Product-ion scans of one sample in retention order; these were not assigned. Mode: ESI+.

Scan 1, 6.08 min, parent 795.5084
#m/z;интенсивность
80.0516;6
155.1017;7
166.0931;5
227.1986;19
228.2015;7
443.1805;6
453.2844;7
496.3216;7
595.3304;7
791.4861;15
791.5421;8
791.9820;8
792.4385;6
792.5520;10
793.1476;6
793.4037;10
793.5305;37
795.5095;999

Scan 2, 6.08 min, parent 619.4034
#m/z;интенсивность
243.9392;30
245.9362;60
246.9173;36
269.9390;31
274.9315;34
285.9485;32
289.9415;35
290.9248;33
309.9511;27
331.9527;38
393.9677;41
413.9761;45
455.9856;39
475.9953;58
477.9864;55
540.0051;160
558.0182;69
619.4036;999

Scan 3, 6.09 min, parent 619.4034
#m/z;интенсивность
177.1105;35
227.9292;26
243.9383;30
245.9350;49
246.9179;34
247.9300;29
289.9408;21
331.9529;28
351.9567;26
393.9672;34
413.9783;38
455.9903;24
475.9916;36
477.9887;37
540.0070;87
558.0177;32
617.4189;40
619.4037;999

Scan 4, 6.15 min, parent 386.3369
#m/z;интенсивность
105.1005;40
113.0694;99
114.0529;82
131.0800;458
282.2787;999
283.2808;149
326.3043;118
343.3294;768
344.3335;169
369.3134;135
386.3372;538

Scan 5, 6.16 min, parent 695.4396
#m/z;интенсивность
89.0575;54
133.0829;29
177.1132;67
221.1380;44
289.1586;21
684.4513;26
692.4286;46
692.9607;220
693.4723;514
695.4357;999

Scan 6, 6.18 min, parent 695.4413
#m/z;интенсивность
89.0580;43
133.0834;103
177.1135;38
221.1368;52
243.1500;18
265.1651;26
287.1761;17
604.3683;17
684.4528;35
684.9489;28
692.4333;44
692.9609;232
693.4692;421
695.4357;999

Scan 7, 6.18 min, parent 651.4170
#m/z;интенсивность
85.0996;20
99.1154;24
102.0670;18
113.1293;20
133.0844;62
144.0786;19
177.1109;52
184.0722;27
199.1241;19
221.1370;56
243.1521;32
265.1686;39
640.4232;33
640.9227;28
648.4089;48
648.9348;162
649.4431;401
651.4124;999

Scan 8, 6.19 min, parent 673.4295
#m/z;интенсивность
89.0579;49
124.0769;21
133.0848;105
144.0758;19
177.1128;89
221.1376;70
232.1281;20
241.2152;26
243.1556;27
254.1442;18
265.1616;26
662.4324;31
662.9294;26
663.4424;23
670.4206;32
670.9485;204
671.4443;187
673.4261;999

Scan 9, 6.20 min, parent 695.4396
#m/z;интенсивность
85.0984;16
89.0584;55
133.0854;83
175.0973;20
177.1124;55
199.1241;35
221.1398;17
233.0630;17
243.1520;26
254.1359;20
265.1614;30
345.7457;16
662.4266;17
684.4407;28
692.4267;49
692.9575;173
693.4711;355
695.4380;999

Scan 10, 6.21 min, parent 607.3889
#m/z;интенсивность
85.1015;25
87.0427;17
89.0591;71
124.0807;27
127.1458;14
133.0847;94
134.0877;16
177.1099;92
199.1264;21
221.1381;28
243.1494;34
345.2477;19
596.3947;43
596.8918;31
604.3721;75
604.9083;116
605.4165;208
607.3849;999

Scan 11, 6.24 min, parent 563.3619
#m/z;интенсивность
89.0585;92
124.0789;20
133.0851;107
155.0995;24
177.1112;98
188.1009;24
199.1235;40
221.1387;51
243.1532;28
265.1614;19
461.2654;25
552.3676;33
552.8699;19
560.3428;64
560.8541;30
560.8852;54
561.3948;125
563.3588;999

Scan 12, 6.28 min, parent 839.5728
#m/z;интенсивность
184.0782;5
393.3110;8
835.5008;6
835.6135;17
836.8958;6
837.5519;47
839.5706;999

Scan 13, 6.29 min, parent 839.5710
#m/z;интенсивность
89.0585;6
133.0844;7
177.1106;7
259.1546;6
371.3318;6
393.3044;11
835.6161;28
836.6288;17
837.5521;34
839.5703;999

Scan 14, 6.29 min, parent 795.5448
#m/z;интенсивность
791.5472;13
791.6002;11
792.5933;7
793.4426;9
793.5314;68
795.5452;999

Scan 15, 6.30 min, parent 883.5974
#m/z;интенсивность
89.0582;5
223.0943;5
372.3342;5
879.6255;8
880.6520;12
881.5755;17
883.5978;999

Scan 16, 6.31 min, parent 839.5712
#m/z;интенсивность
89.0584;5
259.1510;6
313.2663;6
835.6189;22
836.4724;6
836.6241;7
837.5608;26
839.5714;999

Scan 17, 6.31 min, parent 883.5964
#m/z;интенсивность
177.1094;5
879.6421;13
881.5831;11
883.5963;999

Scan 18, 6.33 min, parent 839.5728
#m/z;интенсивность
835.6188;17
837.5514;15
839.5712;999

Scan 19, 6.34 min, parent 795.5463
#m/z;интенсивность
407.3282;5
791.5928;15
792.5963;8
793.5175;10
795.5446;999

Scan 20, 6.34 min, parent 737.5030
#m/z;интенсивность
737.5021;999

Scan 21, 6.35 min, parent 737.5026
#m/z;интенсивность
733.5465;7
734.5497;7
737.5029;999

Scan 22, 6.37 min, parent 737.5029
#m/z;интенсивность
734.5498;8
737.5021;999

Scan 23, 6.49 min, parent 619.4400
#m/z;интенсивность
540.0065;11
619.4390;999

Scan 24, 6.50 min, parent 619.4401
#m/z;интенсивность
540.0099;7
619.4401;999

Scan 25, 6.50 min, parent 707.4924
#m/z;интенсивность
707.4925;999

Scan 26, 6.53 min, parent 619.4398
#m/z;интенсивность
540.0072;12
619.4395;999

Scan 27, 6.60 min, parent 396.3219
#m/z;интенсивность
89.0580;36
113.0701;204
130.0960;157
141.0645;311
158.0912;898
159.0944;47
195.1191;58
377.3274;84
396.3228;999

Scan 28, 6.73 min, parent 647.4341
#m/z;интенсивность
133.0839;21
189.1247;11
199.0867;15
202.1234;11
256.2329;17
270.3140;49
281.1456;18
339.2157;11
391.2901;19
437.3015;17
522.2432;13
525.3038;12
553.7361;14
645.1421;12
645.3821;15
645.4454;21
645.4880;25
647.4323;999

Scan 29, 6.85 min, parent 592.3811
#m/z;интенсивность
89.0618;50
133.0822;36
177.1140;35
199.1321;33
254.1471;33
281.2939;33
311.2429;34
410.3404;32
411.3684;44
483.7779;32
547.3341;36
575.4528;36
581.3883;39
589.4255;649
589.9036;117
590.4306;271
590.5065;47
592.3805;999

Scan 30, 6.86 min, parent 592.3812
#m/z;интенсивность
232.1278;42
409.3471;41
411.3606;62
589.4284;999
589.8928;65
590.4256;357
590.5151;89
592.3786;983

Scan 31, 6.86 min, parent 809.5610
#m/z;интенсивность
183.1110;14
184.0750;19
249.1486;14
315.1941;16
349.2151;14
355.2823;25
439.2696;20
485.3831;17
489.3148;15
805.5080;30
805.5804;24
806.0070;24
806.4958;19
806.5763;36
807.4625;23
807.5302;43
807.5765;22
809.5611;999

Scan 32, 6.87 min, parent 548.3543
#m/z;интенсивность
89.0558;20
113.1308;20
133.0826;29
141.1648;18
177.1120;37
188.1052;26
210.1167;18
221.1353;21
243.1517;20
393.3424;22
417.2525;20
537.3562;22
537.8597;24
545.4013;335
545.8467;28
545.8740;42
546.4037;153
548.3536;999

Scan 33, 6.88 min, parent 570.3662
#m/z;интенсивность
89.0601;50
128.0858;25
133.0842;77
146.0928;24
308.2251;31
334.2018;26
339.1184;25
371.2376;26
376.3136;25
396.3630;26
505.3676;26
538.3405;26
559.8790;24
567.3636;94
567.4346;41
567.8910;56
568.3785;65
570.3676;999

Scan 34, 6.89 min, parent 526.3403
#m/z;интенсивность
89.0580;38
133.0839;33
166.0910;19
177.1081;32
221.1374;13
310.3089;53
354.3351;22
371.3631;30
509.3923;18
515.3519;18
515.8536;24
516.3428;15
523.3315;40
523.8402;37
524.3273;27
524.3649;19
524.4400;15
526.3406;999

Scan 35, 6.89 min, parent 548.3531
#m/z;интенсивность
85.1002;24
89.0579;42
133.0834;27
177.1125;49
232.1243;29
254.1423;36
263.1643;18
282.2659;18
330.2340;19
331.2161;17
394.3482;19
439.2600;30
537.3648;51
537.8674;20
545.4017;354
545.8457;30
546.4008;221
548.3522;999

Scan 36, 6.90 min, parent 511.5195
#m/z;интенсивность
113.0691;67
130.0951;47
141.0659;43
158.0889;100
237.1596;160
254.1853;71
256.2635;999
257.2630;188
282.2773;70

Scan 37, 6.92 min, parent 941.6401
#m/z;интенсивность
211.0773;6
233.0673;6
399.3595;5
615.4236;8
937.6721;16
938.6830;18
939.6584;9
939.7211;5
941.6387;999

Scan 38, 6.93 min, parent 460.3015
#m/z;интенсивность
85.1015;13
89.0588;81
133.0842;76
153.0922;19
155.0984;33
177.1115;44
221.1371;41
262.1334;13
351.1909;20
351.7006;12
449.3199;15
449.7988;12
457.2946;47
457.3497;52
457.7945;41
458.3112;16
458.3561;34
460.2998;999

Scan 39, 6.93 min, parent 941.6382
#m/z;интенсивность
133.0825;5
147.1123;6
227.1228;6
465.3344;7
493.3167;5
513.3563;5
532.8259;6
615.4194;8
937.6774;13
937.7405;10
938.5543;10
938.6048;9
938.6791;9
939.5298;6
939.5963;14
939.6722;6
941.6402;999

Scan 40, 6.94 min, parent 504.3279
#m/z;интенсивность
89.0582;75
102.0681;17
113.0661;16
124.0789;21
127.1477;23
133.0836;78
221.1385;16
232.1310;41
242.1655;14
254.1420;17
333.1885;19
395.2257;33
465.3430;19
493.3362;43
501.3749;174
501.8152;30
502.3559;85
504.3269;999

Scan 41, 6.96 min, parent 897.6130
#m/z;интенсивность
133.0874;7
277.1094;5
893.6504;11
894.6643;6
895.5631;8
895.6412;5
897.6132;999

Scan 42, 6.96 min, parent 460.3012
#m/z;интенсивность
89.0595;103
131.0833;21
133.0848;67
134.0885;15
166.0885;49
177.1135;32
210.1230;14
232.1358;17
351.2008;18
421.3453;29
425.3450;21
440.3547;17
449.3118;25
457.3489;64
457.7951;27
458.3207;43
458.3505;45
460.3008;999

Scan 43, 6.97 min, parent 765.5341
#m/z;интенсивность
435.3548;11
761.5809;7
765.5342;999

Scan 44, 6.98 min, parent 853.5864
#m/z;интенсивность
849.5566;7
849.6371;19
850.6386;6
853.5867;999

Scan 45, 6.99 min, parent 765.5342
#m/z;интенсивность
435.3577;6
761.5825;10
762.5882;9
765.5342;999

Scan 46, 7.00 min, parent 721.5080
#m/z;интенсивность
721.5082;999

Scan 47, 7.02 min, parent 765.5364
#m/z;интенсивность
765.5344;999

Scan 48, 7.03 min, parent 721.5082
#m/z;интенсивность
721.5076;999

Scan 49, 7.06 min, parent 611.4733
#m/z;интенсивность
85.0998;77
89.0593;529
117.0891;75
133.0849;452
134.0879;40
177.1114;463
197.2244;49
221.1375;161
241.2499;90
265.1625;75
285.2784;255
286.2810;63
309.1884;91
329.3053;182
415.2559;241
416.2540;44
567.4432;39
611.4736;999

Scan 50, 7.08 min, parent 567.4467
#m/z;интенсивность
85.0997;100
89.0589;626
99.1148;61
113.1301;58
133.0845;842
177.1122;420
178.1153;68
197.2246;97
221.1381;113
241.2533;100
283.1755;76
285.2775;186
286.2818;67
329.3030;189
371.2292;189
372.2279;69
523.4233;101
567.4482;999

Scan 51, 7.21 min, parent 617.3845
#m/z;интенсивность
89.0581;71
144.0763;36
177.1117;42
188.1043;65
210.1173;57
245.9354;46
247.9308;40
274.9318;43
322.2423;42
413.9745;45
415.9697;44
475.9929;45
540.0080;71
558.0164;47
615.3778;49
615.4319;45
615.7101;44
617.3839;999

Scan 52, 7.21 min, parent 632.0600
#m/z;интенсивность
89.0580;37
133.0839;60
166.0910;36
177.1091;80
199.1244;46
232.1294;63
366.2673;34
377.2184;37
603.0453;30
624.7271;41
628.4036;51
628.9070;56
629.4080;56
629.4700;31
630.0442;64
630.4059;155
630.4722;43
632.0592;999

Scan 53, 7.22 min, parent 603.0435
#m/z;интенсивность
89.0590;53
133.0847;48
144.0735;22
166.0873;30
177.1126;49
188.1026;46
210.1143;50
221.1389;22
232.1269;37
254.1398;38
322.2410;20
595.3785;29
595.7166;27
600.4247;22
600.7042;26
601.0506;130
601.3886;99
603.0421;999

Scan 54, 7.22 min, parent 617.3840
#m/z;интенсивность
89.0581;68
133.0836;60
177.1123;76
210.1128;63
287.9478;47
289.9437;71
331.9492;94
393.9704;70
413.9777;59
455.9821;68
475.9919;53
477.9871;60
540.0045;169
558.0114;69
615.3728;50
615.4413;77
615.7298;93
617.3820;999

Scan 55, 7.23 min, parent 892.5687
#m/z;интенсивность
89.0603;15
133.0848;28
144.0735;21
283.2627;105
284.2643;45
377.2136;15
418.3347;27
424.3520;14
427.3061;15
446.3387;25
859.5756;17
860.0580;15
888.5952;23
889.5697;40
890.0872;170
890.5862;105
890.6306;81
892.5632;999

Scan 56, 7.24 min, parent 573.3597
#m/z;интенсивность
89.0594;88
133.0846;81
144.0768;31
166.0880;67
177.1114;75
188.1031;44
210.1155;40
221.1349;35
232.1270;31
322.2423;39
566.0265;40
566.3608;31
566.7007;25
569.3092;21
571.3468;28
571.4179;33
571.7068;50
573.3563;999

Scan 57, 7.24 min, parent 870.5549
#m/z;интенсивность
89.0582;10
102.0632;15
133.0846;38
166.0901;11
177.1094;21
224.1365;15
265.1612;13
283.2647;55
446.3345;89
447.3158;12
447.3455;18
837.5477;11
859.5526;13
867.5633;49
868.0720;114
868.5773;185
869.0018;12
870.5532;999

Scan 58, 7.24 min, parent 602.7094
#m/z;интенсивность
89.0594;59
133.0841;64
166.0885;31
177.1112;51
188.1025;59
199.1239;34
210.1122;30
232.1301;37
323.8434;29
344.2533;30
595.3741;58
595.7083;39
596.0469;38
599.4182;29
600.4175;28
600.6986;47
601.0499;144
602.7072;999

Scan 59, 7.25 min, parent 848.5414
#m/z;интенсивность
87.0427;11
89.0589;24
124.0799;12
133.0845;29
161.1155;9
283.2644;86
284.2622;20
366.2888;11
377.2300;10
424.3523;23
816.0368;11
837.5508;9
845.0905;15
845.5308;21
845.5632;18
846.0627;150
846.5704;170
848.5404;999

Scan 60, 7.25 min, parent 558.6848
#m/z;интенсивность
89.0580;97
124.0797;25
133.0845;140
144.0763;34
166.0888;59
168.1106;28
177.1113;66
188.1000;48
232.1305;33
265.1462;29
322.2418;30
344.2534;23
377.2202;24
551.6813;28
555.3887;33
556.6735;62
557.0183;60
558.6821;999

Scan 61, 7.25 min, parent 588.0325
#m/z;интенсивность
89.0582;85
117.0895;43
133.0846;95
144.0770;37
166.0867;76
177.1109;88
188.1046;50
210.1144;62
232.1246;48
254.1448;45
322.7442;37
581.0392;37
581.3748;37
585.3774;73
585.4292;45
586.0265;52
586.3593;50
588.0320;999

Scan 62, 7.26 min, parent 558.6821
#m/z;интенсивность
89.0593;64
117.0875;24
133.0840;109
144.0745;32
146.0920;29
155.0962;23
166.0887;43
177.1103;72
188.1016;54
190.1180;21
210.1153;38
221.1201;16
232.1267;43
300.2217;18
377.2176;19
556.6779;53
557.0132;61
558.6806;999

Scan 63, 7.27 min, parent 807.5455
#m/z;интенсивность
804.5139;999
805.0150;765
805.5162;446
806.0211;165
807.5455;817

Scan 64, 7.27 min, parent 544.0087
#m/z;интенсивность
89.0581;109
133.0843;172
144.0748;56
166.0869;37
177.1104;61
188.1013;24
210.1137;49
232.1299;46
254.1426;44
525.2933;26
537.3384;30
540.8566;45
541.3723;33
541.3929;36
541.8481;33
542.0005;55
542.3335;84
544.0062;999

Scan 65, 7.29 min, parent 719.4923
#m/z;интенсивность
89.0571;12
133.0846;9
146.0965;6
177.1109;8
199.1218;8
221.1359;5
284.2646;8
357.3393;6
463.2554;12
716.4611;57
716.9639;33
717.4720;23
717.9639;8
719.4927;999

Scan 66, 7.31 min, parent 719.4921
#m/z;интенсивность
89.0586;24
133.0846;32
177.1118;20
284.2630;13
463.2505;15
716.4620;311
716.9623;248
717.4647;111
717.9701;42
719.4925;999

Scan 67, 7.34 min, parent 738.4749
#m/z;интенсивность
89.0588;32
113.0688;13
131.0798;30
133.0846;41
177.1129;26
221.1362;18
243.1541;13
283.2603;28
357.3376;9
369.3102;52
370.3155;13
727.4753;15
727.9785;11
735.4731;18
735.5253;30
735.9964;129
736.4998;110
738.4744;999

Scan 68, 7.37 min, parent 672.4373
#m/z;интенсивность
89.0588;34
133.0846;45
155.0979;15
177.1116;44
199.1246;22
221.1375;26
243.1500;26
265.1642;18
283.2627;69
284.2673;16
309.1907;9
419.2199;9
661.4355;22
661.9489;15
662.4510;14
669.9569;125
670.4587;97
672.4350;999

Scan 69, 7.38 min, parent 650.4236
#m/z;интенсивность
89.0584;42
117.0911;10
133.0846;41
144.0768;11
177.1109;41
199.1245;10
221.1374;23
265.1631;13
283.2633;49
284.2672;12
313.3106;11
639.4288;25
639.9307;20
647.4125;14
647.4684;34
647.9439;91
648.4480;75
650.4219;999

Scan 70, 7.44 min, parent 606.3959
#m/z;интенсивность
89.0581;62
133.0847;48
155.0991;11
177.1114;24
199.1252;10
221.1380;23
254.1424;10
265.1650;11
276.1556;10
283.2626;16
573.3887;9
595.4073;18
595.9033;25
603.3870;9
603.4457;29
603.9171;59
604.4158;45
606.3951;999

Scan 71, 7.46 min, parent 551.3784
#m/z;интенсивность
89.0585;999
133.0834;610
144.0773;327
166.0897;490
177.1105;603
188.1018;693
210.1143;216
232.1283;267
254.1406;343
276.1526;265
278.2195;182
322.2371;318
333.1859;205
377.2098;315
440.2557;193
548.3516;184
549.3885;163
551.3770;265

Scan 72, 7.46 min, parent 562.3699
#m/z;интенсивность
89.0587;37
133.0843;44
155.0981;15
166.0879;15
177.1103;48
188.1038;14
199.1257;20
210.1133;11
221.1372;17
243.1511;11
283.2643;11
439.2530;14
551.3771;28
551.8827;22
559.4198;19
559.8901;34
560.3893;40
562.3690;999

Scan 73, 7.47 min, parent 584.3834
#m/z;интенсивность
85.1021;9
89.0584;36
133.0844;37
155.0982;14
177.1102;48
188.1023;13
199.1235;14
210.1160;14
221.1378;14
243.1499;10
298.1696;10
551.8815;9
573.3898;35
573.8927;23
574.3961;9
581.9034;34
582.4056;33
584.3829;999

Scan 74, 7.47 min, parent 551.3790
#m/z;интенсивность
89.0589;999
133.0831;736
144.0775;686
166.0865;573
177.1136;402
188.1019;821
210.1147;469
221.1375;478
232.1293;348
254.1388;241
276.1552;228
300.2276;252
377.2115;321
439.2490;365
548.3435;382
548.8498;337
549.3724;254
551.3736;226
